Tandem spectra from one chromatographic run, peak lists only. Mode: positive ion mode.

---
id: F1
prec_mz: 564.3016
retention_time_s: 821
moz: [183.064,83.048,184.070,247.130,249.181,231.148,365.158,165.072,377.308,327.128,281.159,459.250,261.114]
rel: [999,401,124,124,48,47,43,42,40,37,36,36,36]

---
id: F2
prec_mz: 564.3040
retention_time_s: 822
moz: [183.064,83.048,184.066,167.069,247.129,151.076,208.147,549.260,123.047,245.194,135.113,231.136,142.059,165.051]
rel: [999,350,140,103,93,58,49,48,44,41,39,39,38,36]

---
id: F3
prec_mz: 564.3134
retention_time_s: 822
moz: [183.065,83.049,184.070,151.082,266.145,247.128,135.133,181.115,165.051,145.109,182.135,84.055,233.196,167.075,180.064]
rel: [999,327,117,106,77,76,56,49,48,43,41,40,40,38,34]

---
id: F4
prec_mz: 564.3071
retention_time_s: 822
moz: [183.065,83.048,247.137,265.138,184.065,184.094,201.122,167.073,170.131,215.202,185.048,115.074,151.076,99.042]
rel: [999,434,140,75,68,65,46,45,41,40,39,36,34,33]

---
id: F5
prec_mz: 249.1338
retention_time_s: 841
moz: [95.011,83.050,85.066,121.103,105.069,99.047,151.073,122.105,81.034,121.069,133.068,71.051,167.077,93.074,96.017,165.093,123.079,147.073,111.034]
rel: [999,329,189,150,135,114,92,86,82,72,72,71,71,70,70,63,58,54,53]

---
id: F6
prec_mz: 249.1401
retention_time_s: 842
moz: [95.012,83.049,121.100,85.065,165.087,151.077,99.043,121.064,93.069,96.015,81.030,165.133,109.105,67.075,69.044,147.078,107.052,107.085,122.107]
rel: [999,431,252,249,175,135,124,119,113,80,68,63,49,47,45,45,44,43,42]

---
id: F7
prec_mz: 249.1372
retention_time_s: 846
moz: [95.013,85.064,121.102,99.045,83.049,165.092,147.081,93.070,105.070,167.075,71.049,121.067,123.079,96.019,122.105,149.059]
rel: [999,343,266,243,185,152,99,79,75,51,47,43,34,32,32,32]

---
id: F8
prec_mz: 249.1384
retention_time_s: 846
moz: [95.013,85.065,99.044,121.101,83.049,165.090,93.070,147.078,105.070,167.072,119.083,122.104,71.048,81.031,96.017,91.057,77.039,86.067,121.065,81.072,149.059,151.076]
rel: [999,358,272,201,151,150,114,80,68,67,60,58,58,51,50,46,45,43,43,37,33,32]

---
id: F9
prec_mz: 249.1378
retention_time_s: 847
moz: [95.012,85.064,99.044,121.102,93.070,165.092,83.048,167.070,147.079,105.069,96.018,81.031,149.059,71.049]
rel: [999,237,234,193,125,122,104,71,58,50,47,33,33,31]

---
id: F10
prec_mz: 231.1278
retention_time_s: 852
moz: [83.049,95.013,105.070,121.099,93.070,133.064,84.054,121.034,107.079,119.082,131.079,95.047,79.056]
rel: [999,314,132,79,60,57,51,51,39,35,34,34,33]

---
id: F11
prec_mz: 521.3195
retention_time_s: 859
moz: [151.075,83.047,205.194,203.176,231.139,232.152,85.062,249.151,81.069,152.076,119.083,133.067,241.207,135.113,300.147,209.209]
rel: [999,161,144,139,123,94,82,82,70,70,61,59,56,51,47,46]

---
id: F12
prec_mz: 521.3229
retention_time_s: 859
moz: [151.076,249.149,205.191,152.078,231.136,231.168,193.086,147.077,133.067,149.132,255.223,187.107,83.047,250.146,150.152,149.044,135.114,101.062,137.132,173.093]
rel: [999,209,175,165,150,120,85,72,67,67,67,64,63,63,58,57,56,51,49,48]

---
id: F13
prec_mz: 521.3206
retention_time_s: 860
moz: [151.075,249.144,231.132,152.080,205.197,109.100,203.201,135.116,231.181,221.186,165.092,83.048,101.018,191.112,237.174,421.320,175.080,81.076,129.066,194.114,109.060,265.160,388.423,405.298,133.064]
rel: [999,123,117,110,94,69,63,56,51,46,43,42,41,41,40,39,37,34,34,34,33,32,32,32,31]

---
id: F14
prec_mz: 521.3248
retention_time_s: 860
moz: [151.074,231.136,83.051,152.079,249.150,203.176,205.201,149.125,133.065,147.079,165.159,107.086,163.167,250.161,167.066,193.165,148.084,193.088,204.196,149.069,140.117,121.098,174.066,389.337,237.149,124.081,232.134,290.166]
rel: [999,251,110,104,96,94,87,72,66,60,55,50,50,47,44,44,43,43,42,41,40,39,39,38,37,37,37,37]

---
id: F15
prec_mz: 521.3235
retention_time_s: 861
moz: [151.076,231.136,83.051,152.074,249.154,135.117,203.177,175.077,149.134,136.132,205.193,206.194,221.190,147.112,95.085,194.088,173.090,251.142,250.147,193.085]
rel: [999,141,138,109,109,90,76,73,72,45,43,42,41,39,36,34,34,32,32,31]

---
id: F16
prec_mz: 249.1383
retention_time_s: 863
moz: [83.049,151.076,95.012,105.065,99.044,109.063,165.089,123.078,81.035,119.082,149.059,147.075,71.045,107.084,84.050,93.073]
rel: [999,325,264,136,118,90,90,69,68,51,50,50,47,45,42,41]

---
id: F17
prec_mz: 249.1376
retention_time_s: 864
moz: [83.049,151.074,95.015,85.066,81.031,93.071,99.044,84.049,105.071,123.079,99.075,109.065,91.056,107.089,154.076,121.098,81.069,110.067,133.090]
rel: [999,284,212,143,121,75,74,69,68,66,65,59,58,56,55,51,49,44,41]

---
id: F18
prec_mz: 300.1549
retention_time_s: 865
moz: [151.075,147.080,152.080,133.063,167.055,109.065,89.041,75.025,123.078,83.049,148.086,105.069,129.073,81.033]
rel: [999,114,106,95,71,64,64,62,54,34,33,32,32,30]

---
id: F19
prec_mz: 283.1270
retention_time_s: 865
moz: [151.074,147.078,95.012,167.053,109.065,75.027,83.047,133.065,89.039,121.099,91.056,152.079,81.033,99.025,105.071,173.092,93.068,129.068,165.091,119.084,123.079,79.054,213.140,136.119,147.146,81.064,117.065,135.127,68.066,71.004,145.091,229.151]
rel: [999,348,238,221,186,176,160,147,128,118,104,101,97,96,92,82,78,75,75,72,71,65,52,50,45,44,42,42,39,35,35,35]

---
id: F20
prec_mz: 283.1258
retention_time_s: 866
moz: [151.075,147.080,167.051,95.011,75.027,121.099,133.066,109.064,99.027,89.042,165.088,81.032,119.083,134.071,173.091,152.078,123.095,91.052,165.033,105.079,107.050,148.080,81.068,83.049,155.088,145.097,95.046,85.103,95.083,93.072,129.074,122.107]
rel: [999,303,224,206,201,178,172,126,125,119,117,115,108,86,73,71,68,63,59,58,57,55,53,50,47,41,39,38,38,36,35,34]

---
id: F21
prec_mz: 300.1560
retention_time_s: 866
moz: [151.075,147.080,152.077,133.066,167.052,109.064,75.026,89.041,105.069,173.091,81.069,123.083,81.038]
rel: [999,127,109,108,107,73,70,58,44,44,35,32,31]

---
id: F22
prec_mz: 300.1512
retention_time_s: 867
moz: [151.075,147.080,152.079,167.052,133.064,89.043,109.064,173.098,123.079,75.025,99.027,81.033,83.050,119.084]
rel: [999,130,123,107,101,70,49,45,41,40,38,36,34,31]

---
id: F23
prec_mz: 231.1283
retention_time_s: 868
moz: [83.049,93.068,121.065,105.068,79.053,149.094,107.084,81.034,149.057,91.056,172.086,84.051,117.083,67.056,133.066,135.117,135.083,143.081,139.092,97.043,119.084,128.064,95.015,81.072,121.110,161.057,95.086,168.098,173.096,123.077]
rel: [999,212,195,184,168,154,136,125,115,98,94,77,72,62,60,59,57,56,51,48,47,47,45,44,44,43,41,41,39,38]

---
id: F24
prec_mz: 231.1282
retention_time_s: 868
moz: [83.049,105.070,149.095,107.085,135.115,121.064,93.069,81.033,84.052,91.053,79.054,149.055,150.095,67.053,129.072,133.067,121.105,119.084,77.037,135.080,81.069,97.027,131.083,128.060,69.034,142.078,170.107,109.065,173.076]
rel: [999,200,179,165,142,122,114,102,90,73,71,69,65,64,64,57,55,53,51,48,45,42,37,36,35,35,33,33,31]

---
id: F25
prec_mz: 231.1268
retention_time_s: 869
moz: [83.048,149.097,93.069,107.085,135.117,81.033,105.069,121.064,79.053,91.056,84.053,119.087,67.051,97.030,147.077,129.067,133.069,95.045,77.038,150.102,69.032,149.059,131.083,81.072,172.090,117.070,128.061,143.083,106.073,136.134,130.076,170.112,121.041,159.111,95.013]
rel: [999,192,165,163,156,149,145,121,115,95,74,56,55,55,45,44,44,43,42,42,41,40,38,38,34,34,33,33,33,32,32,32,31,31,30]

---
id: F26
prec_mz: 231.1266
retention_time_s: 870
moz: [83.049,149.095,107.083,105.071,135.116,81.032,93.069,121.064,97.027,119.085,91.055,79.054,84.053,133.067,81.067,159.115,128.058,95.050,131.085,150.101,69.034,129.071,121.099,95.010,67.052,155.097]
rel: [999,248,176,170,150,127,113,99,86,82,74,67,66,65,57,48,45,43,39,37,36,35,34,32,30,30]

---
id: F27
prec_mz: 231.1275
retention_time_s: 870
moz: [83.048,149.095,81.033,135.118,105.071,107.085,121.064,97.028,93.069,133.063,91.055,67.054,84.052,128.062,117.069,69.035,171.077,143.083,81.072,77.040,95.049,109.062]
rel: [999,277,142,131,101,101,91,85,82,77,69,62,59,44,43,41,38,36,35,34,33,31]

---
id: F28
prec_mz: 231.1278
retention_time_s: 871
moz: [83.049,149.094,135.118,107.085,93.069,105.069,91.054,84.050,81.031,79.054,133.065,121.064,69.031,97.026,155.088,135.077,107.049,159.117,119.085,123.077,95.050,77.038,143.085]
rel: [999,333,179,151,143,133,132,100,81,76,71,70,60,58,48,42,39,39,38,37,36,30,30]

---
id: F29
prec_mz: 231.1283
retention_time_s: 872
moz: [83.049,149.094,93.070,91.055,135.116,105.069,107.084,81.034,97.028,133.064,121.063,84.052,79.054,69.033,119.086,128.059,81.071,95.049,150.097]
rel: [999,233,171,146,127,122,116,109,92,80,72,58,58,56,51,46,45,39,31]

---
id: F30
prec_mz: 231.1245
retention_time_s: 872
moz: [83.049,149.097,81.033,105.070,135.114,107.086,91.054,93.071,79.053,119.084,97.026,133.065,69.036,121.065,172.087,121.100,135.081,131.087,143.082,85.059,129.071,159.080,117.068,95.013,95.050,170.108]
rel: [999,238,181,156,154,132,122,118,115,103,101,93,69,68,65,58,48,42,40,40,40,39,38,35,33,32]

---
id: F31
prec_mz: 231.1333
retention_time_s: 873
moz: [83.049,149.096,81.032,105.068,107.084,135.119,93.071,95.048,97.029,91.054,121.063,79.053,77.038,69.034,131.084,133.065,109.065,159.119,119.088,169.093,145.105,84.056,172.085,67.055,183.082,150.101,187.124,95.013,142.080,156.092,106.075,82.039,122.069]
rel: [999,270,184,154,137,117,114,100,90,86,83,80,58,58,58,57,53,53,48,44,40,39,36,34,33,33,33,32,32,31,30,30,30]

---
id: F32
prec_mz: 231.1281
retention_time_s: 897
moz: [83.049,81.032,93.071,105.074,91.054,135.115,97.026,149.096,107.085,135.077,65.038,121.100,131.081,79.052,84.053,85.061,119.084,123.080,169.065,134.069,145.104,159.096,198.120,123.114,159.123,173.095,109.122,133.062,150.096]
rel: [999,316,176,174,159,152,148,144,142,142,129,118,102,101,90,88,66,63,61,60,58,56,56,55,55,53,52,52,52]

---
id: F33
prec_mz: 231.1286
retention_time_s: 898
moz: [83.049,149.096,105.068,93.070,91.053,81.035,135.118,79.056,119.089,107.089,133.060,97.026,129.067,155.112,117.068,95.049,131.084,115.051,109.067,119.047,197.118,82.041,95.021,171.078,122.111,149.056,172.085,143.091,81.069,133.090,169.112,65.037,179.105,187.110,136.119,157.105]
rel: [999,363,201,183,171,162,161,122,92,89,83,74,73,71,70,66,65,61,57,57,57,56,56,54,53,53,50,50,49,49,49,46,46,46,42,40]

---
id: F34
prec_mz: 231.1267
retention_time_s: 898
moz: [83.048,149.097,81.033,105.069,91.057,135.119,107.085,133.065,79.053,95.045,93.070,97.028,77.038,131.085,187.122,135.082,171.098,84.052,128.068,69.034,120.087,142.080,143.082,129.074,134.070,67.053,85.067,95.012,123.075,130.081,119.088,107.117,121.067,78.044,121.027,150.101]
rel: [999,296,150,131,130,119,116,107,100,82,77,76,70,70,61,59,50,50,50,49,48,48,47,46,45,43,43,40,40,39,38,37,36,35,34,34]

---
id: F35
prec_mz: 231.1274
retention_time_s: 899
moz: [83.049,105.069,135.115,149.096,107.085,133.064,81.033,69.032,91.056,97.026,79.056,93.071,109.063,131.087,119.083,121.064,129.069,135.083,67.052,95.052,145.062,81.069,117.072,84.051,172.087,82.032,145.102,103.053,142.073,182.107,95.082,155.085,187.110,132.120,121.028,85.060]
rel: [999,286,229,229,142,131,119,117,117,99,95,90,78,76,75,73,69,60,52,52,50,50,48,45,44,40,40,38,37,36,35,35,33,33,32,31]

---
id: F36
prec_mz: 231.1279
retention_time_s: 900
moz: [83.049,149.094,107.085,135.116,81.033,105.072,91.054,93.071,79.054,133.064,97.030,84.057,172.087,67.054,95.047,128.063,121.066,150.098,147.077,170.107,155.085,129.070,159.115,119.090,143.082,121.099,97.058,131.089]
rel: [999,263,178,161,152,150,130,121,100,91,69,59,53,49,46,45,45,45,42,42,42,41,39,34,33,32,31,31]

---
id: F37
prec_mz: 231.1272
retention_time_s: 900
moz: [83.048,149.096,135.117,81.032,105.070,91.055,107.085,79.051,93.068,133.062,121.066,77.036,97.027,131.084,129.070,119.087,117.066,69.035,84.054,95.049,136.089,159.117,95.014,143.082,170.107,128.064]
rel: [999,276,193,163,155,119,114,106,105,73,70,60,60,56,50,45,44,43,41,40,40,39,37,35,34,34]

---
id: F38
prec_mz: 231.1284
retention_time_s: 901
moz: [83.050,149.097,105.069,107.083,135.115,81.034,93.069,97.029,91.056,133.068,67.054,84.053,79.052,119.085,95.049,77.037,143.084,129.068,157.099,121.063,81.073,135.079,69.033,107.048,128.064,131.082,155.087,109.064,150.100,171.088,85.062,172.093,159.114,95.081,156.100,183.074]
rel: [999,347,244,219,217,187,162,75,70,69,65,65,64,64,61,60,58,57,57,55,54,54,53,48,47,46,44,41,40,40,40,37,36,34,33,33]

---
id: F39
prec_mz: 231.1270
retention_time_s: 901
moz: [83.048,149.096,81.032,107.086,105.070,135.114,93.070,97.027,91.056,133.066,79.056,95.049,67.055,135.085,172.088,150.100,119.087,81.071,143.083,117.067,129.067,136.118,131.083,107.051,85.060,77.038,84.054,121.067,157.071,157.097,144.093,155.084,69.072,69.033]
rel: [999,245,199,189,180,170,138,129,103,99,64,60,57,55,53,50,50,47,47,46,46,45,43,40,39,37,36,35,34,34,32,32,32,31]

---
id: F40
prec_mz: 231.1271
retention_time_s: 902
moz: [83.049,149.094,81.033,105.069,135.117,107.086,93.070,97.028,84.051,135.079,133.062,91.054,79.054,170.106,131.085,155.083,95.049,119.086,77.039,187.110,169.100,159.113,117.069,172.088,147.084,145.063,129.077]
rel: [999,235,198,160,149,127,109,88,80,75,74,68,53,52,50,48,48,46,46,43,42,41,41,39,38,34,31]

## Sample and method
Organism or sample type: Eremophila pterocarpa
MS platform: micrOTOF-Q II
Preparation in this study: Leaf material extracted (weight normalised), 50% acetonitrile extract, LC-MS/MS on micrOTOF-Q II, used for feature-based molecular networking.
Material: leaf extract
Setting: eremean
Phylogenetic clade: h10
Data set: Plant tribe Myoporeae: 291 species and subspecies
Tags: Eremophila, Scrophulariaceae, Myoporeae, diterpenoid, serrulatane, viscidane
